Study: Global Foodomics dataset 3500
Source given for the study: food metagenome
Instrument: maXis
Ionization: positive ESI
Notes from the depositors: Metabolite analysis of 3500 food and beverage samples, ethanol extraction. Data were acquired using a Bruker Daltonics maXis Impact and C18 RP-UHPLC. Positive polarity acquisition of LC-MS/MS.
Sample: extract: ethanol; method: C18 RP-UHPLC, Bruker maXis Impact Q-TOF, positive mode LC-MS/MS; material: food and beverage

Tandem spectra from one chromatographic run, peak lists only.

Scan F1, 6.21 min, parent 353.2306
137.0598 (100), 353.2304 (35), 138.0631 (12), 122.0362 (5), 137.0170 (2)

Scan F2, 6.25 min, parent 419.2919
177.0546 (100), 145.0296 (40), 243.2407 (17), 226.2174 (14), 178.0573 (12), 273.2211 (8), 149.0611 (8), 161.1308 (5), 146.0315 (5), 117.0322 (4), 119.0849 (4), 149.0437 (3)

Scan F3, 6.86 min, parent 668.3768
622.0281 (100), 271.2419 (18), 623.0367 (12), 189.1626 (11), 129.0549 (11), 85.0294 (9), 413.2692 (7), 159.1181 (7), 431.2820 (6), 119.0866 (5), 344.2261 (5), 285.2212 (5), 161.1326 (5), 145.1011 (4), 173.1310 (4), 147.0643 (4), 215.1818 (4), 163.1472 (4), 95.0866 (4), 121.1036 (4), 149.1297 (4), 540.0053 (4)

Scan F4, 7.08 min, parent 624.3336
622.0289 (100), 540.0053 (11), 477.9889 (4), 558.0168 (4), 475.9926 (2), 393.9715 (2)

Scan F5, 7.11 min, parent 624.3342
622.0287 (100), 540.0060 (11), 477.9887 (4), 558.0172 (3), 393.9695 (2), 475.9936 (2)

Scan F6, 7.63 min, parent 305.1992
271.0974 (100), 136.0515 (62), 137.0595 (23), 272.0987 (14), 259.0945 (14), 213.0572 (10), 228.0783 (9), 211.0751 (7), 273.1057 (7), 153.1269 (7), 170.1578 (6), 253.0877 (5), 241.0882 (5), 239.0705 (5), 135.1162 (4), 169.0631 (4), 212.0879 (4), 226.0634 (4), 243.1043 (3), 227.0700 (3)

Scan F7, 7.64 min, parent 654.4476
273.1127 (100), 271.0957 (27), 274.1145 (20), 259.0965 (15), 440.2378 (13), 180.1380 (8), 168.1361 (6), 151.1102 (3), 241.0906 (3)

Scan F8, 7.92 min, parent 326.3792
326.3783 (100), 186.2205 (17)

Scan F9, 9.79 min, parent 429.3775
165.0919 (100), 109.1010 (50), 163.1095 (27), 205.1203 (18), 166.0947 (13), 177.0900 (13), 429.3732 (12), 110.1064 (10), 219.1385 (7), 177.1295 (7), 137.0922 (6), 206.1250 (6), 275.2076 (6), 164.0788 (5), 173.0961 (5)

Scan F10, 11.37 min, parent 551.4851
460.3699 (100), 215.1809 (90), 271.2320 (90), 123.1165 (86), 115.9645 (83), 173.1284 (83), 159.1166 (82), 199.1491 (79)

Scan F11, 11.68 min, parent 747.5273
689.5674 (100), 690.5746 (40), 691.5688 (15), 80.9488 (11), 489.3921 (7), 467.4154 (7), 115.9629 (5)

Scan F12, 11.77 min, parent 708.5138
607.3920 (100), 663.4539 (98), 551.3293 (94), 495.2675 (69), 608.3951 (54), 664.4583 (53), 552.3337 (37), 496.2701 (24), 609.3994 (11), 665.4622 (10), 439.2057 (8), 708.5064 (5), 553.3289 (5), 497.2703 (3)

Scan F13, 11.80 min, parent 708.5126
607.3896 (100), 663.4553 (85), 551.3295 (81), 495.2671 (62), 664.4571 (42), 608.3938 (39), 552.3314 (28), 496.2705 (22), 665.4622 (11), 609.3990 (8), 439.2032 (8), 553.3322 (4), 708.5090 (4), 497.2817 (3), 440.2026 (2)
